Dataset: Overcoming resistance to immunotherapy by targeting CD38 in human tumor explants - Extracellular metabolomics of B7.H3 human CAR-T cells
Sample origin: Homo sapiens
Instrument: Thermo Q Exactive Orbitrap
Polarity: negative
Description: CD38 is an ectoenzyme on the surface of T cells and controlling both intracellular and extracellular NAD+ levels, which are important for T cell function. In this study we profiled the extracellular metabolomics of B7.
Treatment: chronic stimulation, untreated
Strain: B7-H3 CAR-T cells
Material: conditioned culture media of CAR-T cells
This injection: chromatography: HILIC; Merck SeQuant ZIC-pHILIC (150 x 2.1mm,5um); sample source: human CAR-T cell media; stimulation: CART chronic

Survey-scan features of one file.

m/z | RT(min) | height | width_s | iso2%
211.971 | 12.02 | 5.4e5 | 13 | -
202.941 | 12.02 | 5.2e5 | 9 | -
204.979 | 12.02 | 4.6e5 | 8 | -
314.945 | 12.02 | 4.4e5 | 12 | -
271.937 | 12.02 | 4.0e5 | 15 | -
221.938 | 12.02 | 3.7e5 | 7 | -
402.994 | 12.02 | 3.2e5 | 12 | -
131.998 | 12.02 | 3.1e5 | 11 | -
402.925 | 12.02 | 2.6e5 | 7 | -
138.987 | 12.04 | 6.0e5 | 13 | -
367.926 | 12.04 | 2.8e5 | 13 | -
88.992 | 12.04 | 2.8e5 | 9 | -
272.935 | 12.06 | 2.7e5 | 15 | -
197.957 | 12.06 | 2.4e5 | 18 | -
208.937 | 12.08 | 7.8e5 | 6 | -
348.916 | 12.08 | 6.0e5 | 15 | -
392.923 | 12.08 | 3.4e5 | 12 | -
269.942 | 12.10 | 9.2e5 | 15 | -
194.940 | 12.10 | 6.1e5 | 6 | -
117.036 | 12.10 | 2.6e5 | 33 | -
217.035 | 12.12 | 6.2e5 | 17 | -
456.807 | 12.12 | 6.1e5 | 6 | -
272.918 | 12.12 | 5.5e5 | 5 | -
336.858 | 12.14 | 1.9e6 | 17 | -
252.914 | 12.14 | 1.5e6 | 9 | -
293.051 | 12.14 | 7.0e5 | 15 | -
294.179 | 12.14 | 4.3e5 | 201 | -
434.825 | 12.14 | 3.0e5 | 13 | -
338.854 | 12.14 | 2.7e5 | 17 | -
391.018 | 12.16 | 5.0e5 | 11 | -
96.955 | 12.16 | 4.0e5 | 8 | -
280.890 | 12.16 | 2.8e5 | 13 | -
314.876 | 12.18 | 7.8e5 | 14 | -
135.045 | 12.18 | 5.7e5 | 237 | -
133.014 | 12.18 | 4.1e5 | 24 | -
351.037 | 12.18 | 3.1e5 | 9 | -
204.998 | 12.18 | 3.0e5 | 13 | -
176.933 | 12.18 | 2.6e5 | 8 | -
221.154 | 12.18 | 2.5e5 | 14 | -
293.175 | 12.20 | 2.2e6 | 193 | -
113.024 | 12.20 | 1.8e6 | 26 | -
176.916 | 12.20 | 1.4e6 | 11 | -
195.926 | 12.20 | 1.1e6 | 11 | -
97.959 | 12.20 | 1.0e6 | 11 | -
268.996 | 12.20 | 8.9e5 | 11 | -
236.883 | 12.20 | 6.4e5 | 9 | -
134.916 | 12.20 | 4.2e5 | 18 | -
272.040 | 12.20 | 3.3e5 | 8 | -
136.940 | 12.20 | 2.9e5 | 14 | -
236.105 | 12.20 | 2.8e5 | 221 | -
79.957 | 12.20 | 2.7e5 | 11 | -
275.040 | 12.20 | 2.5e5 | 13 | -
175.937 | 12.20 | 2.5e5 | 11 | -
138.970 | 12.22 | 1.5e6 | 11 | -
218.905 | 12.22 | 8.9e5 | 14 | -
232.883 | 12.22 | 8.6e5 | 14 | -
254.893 | 12.22 | 5.4e5 | 11 | -
296.990 | 12.22 | 2.6e5 | 13 | -
314.863 | 12.24 | 9.9e5 | 12 | 24
292.894 | 12.24 | 6.3e5 | 11 | -
310.956 | 12.24 | 2.8e5 | 11 | -
85.029 | 12.26 | 1.7e6 | 13 | -
130.087 | 12.26 | 1.6e6 | 28 | -
288.986 | 12.26 | 1.6e6 | 11 | 5
230.999 | 12.26 | 7.9e5 | 12 | 14
217.015 | 12.26 | 6.1e5 | 11 | -
391.032 | 12.26 | 4.6e5 | 8 | -
98.967 | 12.26 | 4.4e5 | 124 | -
434.812 | 12.26 | 4.2e5 | 12 | -
117.036 | 12.26 | 3.5e5 | 110 | -
293.996 | 12.28 | 1.7e6 | 13 | -
87.008 | 12.28 | 1.4e6 | 9 | -
95.980 | 12.28 | 8.5e5 | 11 | -
212.989 | 12.28 | 6.6e5 | 13 | 16
296.972 | 12.28 | 4.9e5 | 9 | -
402.010 | 12.28 | 4.1e5 | 14 | -
96.969 | 12.30 | 2.5e6 | 8 | -
272.077 | 12.30 | 5.2e5 | 14 | -
352.832 | 12.30 | 3.4e5 | 17 | -
191.026 | 12.32 | 9.3e5 | 13 | -
131.082 | 12.32 | 8.2e5 | 5 | -
191.031 | 12.32 | 5.1e5 | 13 | -
218.944 | 12.34 | 5.6e5 | 8 | -
177.004 | 12.34 | 2.9e5 | 22 | -
372.970 | 12.36 | 2.4e6 | 9 | 6
371.974 | 12.36 | 6.2e5 | 8 | -
238.891 | 12.36 | 2.5e5 | 11 | -
137.024 | 12.37 | 3.7e5 | 25 | -
363.037 | 12.37 | 3.2e5 | 20 | -
96.969 | 12.39 | 2.7e6 | 46 | -
175.024 | 12.39 | 5.3e5 | 9 | -
205.035 | 12.39 | 4.4e5 | 9 | -
127.003 | 12.39 | 3.5e5 | 22 | -
95.980 | 12.41 | 9.8e5 | 38 | -
108.045 | 12.41 | 3.0e5 | 179 | -
132.086 | 12.43 | 7.1e5 | 6 | -
237.124 | 12.47 | 1.1e6 | 174 | -
163.024 | 12.47 | 4.7e5 | 20 | -
335.062 | 12.47 | 3.2e5 | 50 | -
321.046 | 12.49 | 1.6e6 | 13 | 3
259.045 | 12.49 | 4.8e5 | 14 | -
277.056 | 12.49 | 4.3e5 | 13 | -
365.036 | 12.49 | 4.1e5 | 13 | -
171.075 | 12.49 | 2.5e5 | 13 | -
130.087 | 12.53 | 1.3e6 | 15 | -
285.154 | 12.53 | 6.0e5 | 14 | -
305.047 | 12.53 | 5.8e5 | 14 | -
381.048 | 12.53 | 3.4e5 | 20 | -
261.025 | 12.55 | 7.0e5 | 13 | -
317.062 | 12.61 | 8.7e5 | 14 | -
372.970 | 12.69 | 5.0e5 | 22 | -
311.001 | 12.71 | 3.3e5 | 12 | -
313.004 | 12.75 | 2.8e5 | 45 | -
208.934 | 12.77 | 1.3e6 | 32 | -
333.046 | 12.77 | 6.4e5 | 24 | -
319.030 | 12.79 | 1.3e6 | 12 | -
130.087 | 12.79 | 1.3e6 | 14 | -
129.019 | 12.79 | 1.2e6 | 19 | -
100.985 | 12.79 | 8.2e5 | 178 | -
96.977 | 12.79 | 6.1e5 | 78 | -
210.931 | 12.79 | 5.6e5 | 31 | -
159.114 | 12.81 | 6.6e5 | 17 | -
336.898 | 12.81 | 4.5e5 | 47 | -
286.911 | 12.81 | 3.9e5 | 27 | -
174.947 | 12.88 | 3.8e5 | 47 | -
281.051 | 12.88 | 2.7e5 | 11 | -
276.931 | 12.90 | 3.8e5 | 87 | -
359.025 | 12.90 | 3.2e5 | 14 | -
147.030 | 12.94 | 1.5e6 | 13 | -
238.967 | 12.98 | 2.6e5 | 23 | -
261.025 | 13.02 | 8.8e5 | 20 | -
95.980 | 13.06 | 8.3e5 | 12 | -
129.019 | 13.08 | 1.4e6 | 17 | -
130.087 | 13.12 | 1.2e6 | 6 | -
115.999 | 13.14 | 2.5e5 | 23 | -
95.980 | 13.16 | 8.9e5 | 15 | -
381.031 | 13.16 | 5.8e5 | 14 | -
162.960 | 13.16 | 3.5e5 | 60 | -
298.913 | 13.16 | 3.0e5 | 79 | -
143.035 | 13.20 | 6.8e5 | 80 | -
130.087 | 13.28 | 1.2e6 | 12 | -
240.053 | 13.30 | 5.1e5 | 8 | -
272.882 | 13.30 | 3.2e5 | 41 | -
194.905 | 13.34 | 1.4e6 | 42 | -
231.014 | 13.34 | 4.9e5 | 15 | -
323.145 | 13.34 | 4.5e5 | 16 | -
485.198 | 13.36 | 3.7e5 | 16 | -
321.046 | 13.36 | 2.6e5 | 16 | -
159.030 | 13.40 | 3.8e5 | 16 | -
258.920 | 13.45 | 7.3e5 | 92 | -
204.998 | 13.45 | 2.7e5 | 16 | -
130.087 | 13.47 | 1.3e6 | 12 | -
124.040 | 13.47 | 1.0e6 | 129 | -
95.980 | 13.47 | 8.5e5 | 12 | -
320.062 | 13.47 | 3.4e5 | 24 | -
161.009 | 13.47 | 3.3e5 | 34 | -
291.054 | 13.47 | 2.6e5 | 21 | -
313.185 | 13.49 | 1.9e6 | 20 | -
185.090 | 13.49 | 8.6e5 | 17 | -
130.051 | 13.49 | 6.0e5 | 283 | -
94.993 | 13.51 | 2.7e5 | 16 | -
298.056 | 13.51 | 2.6e5 | 13 | -
347.025 | 13.53 | 2.6e6 | 14 | -
135.030 | 13.53 | 1.3e6 | 5 | -
142.998 | 13.53 | 1.0e6 | 14 | -
265.056 | 13.53 | 5.9e5 | 16 | -
133.014 | 13.53 | 5.6e5 | 5 | -
146.095 | 13.53 | 5.0e5 | 16 | -
124.988 | 13.53 | 4.5e5 | 13 | -
239.016 | 13.53 | 3.7e5 | 5 | -
325.161 | 13.53 | 3.3e5 | 9 | -
145.104 | 13.55 | 4.9e5 | 17 | -
140.983 | 13.55 | 3.7e5 | 15 | -
153.112 | 13.57 | 2.4e6 | 16 | -
145.092 | 13.57 | 4.3e5 | 17 | -
145.093 | 13.59 | 2.8e5 | 12 | -
130.087 | 13.61 | 1.2e6 | 14 | -
95.980 | 13.67 | 8.7e5 | 16 | -
217.035 | 13.67 | 3.7e5 | 12 | -
233.030 | 13.69 | 2.8e5 | 13 | -
113.024 | 13.71 | 1.0e6 | 14 | -
127.003 | 13.73 | 1.8e6 | 10 | -
96.977 | 13.73 | 6.4e5 | 22 | -
145.014 | 13.73 | 2.9e5 | 36 | -
341.191 | 13.75 | 5.8e5 | 8 | -
115.003 | 13.75 | 4.3e5 | 14 | -
94.993 | 13.75 | 2.7e5 | 8 | -
235.078 | 13.79 | 5.2e5 | 9 | -
232.924 | 13.80 | 1.2e6 | 43 | -
132.086 | 13.80 | 6.1e5 | 6 | -
293.062 | 13.80 | 2.8e5 | 14 | -
391.179 | 13.82 | 5.6e5 | 12 | -
126.056 | 13.88 | 9.0e5 | 71 | -
565.292 | 13.88 | 7.5e5 | 12 | -
164.056 | 13.88 | 3.5e5 | 74 | -
543.309 | 13.90 | 7.7e5 | 30 | -
76.970 | 13.92 | 1.2e6 | 141 | -
95.980 | 13.92 | 9.7e5 | 36 | -
154.062 | 13.92 | 7.5e5 | 39 | -
619.305 | 13.92 | 4.0e5 | 26 | -
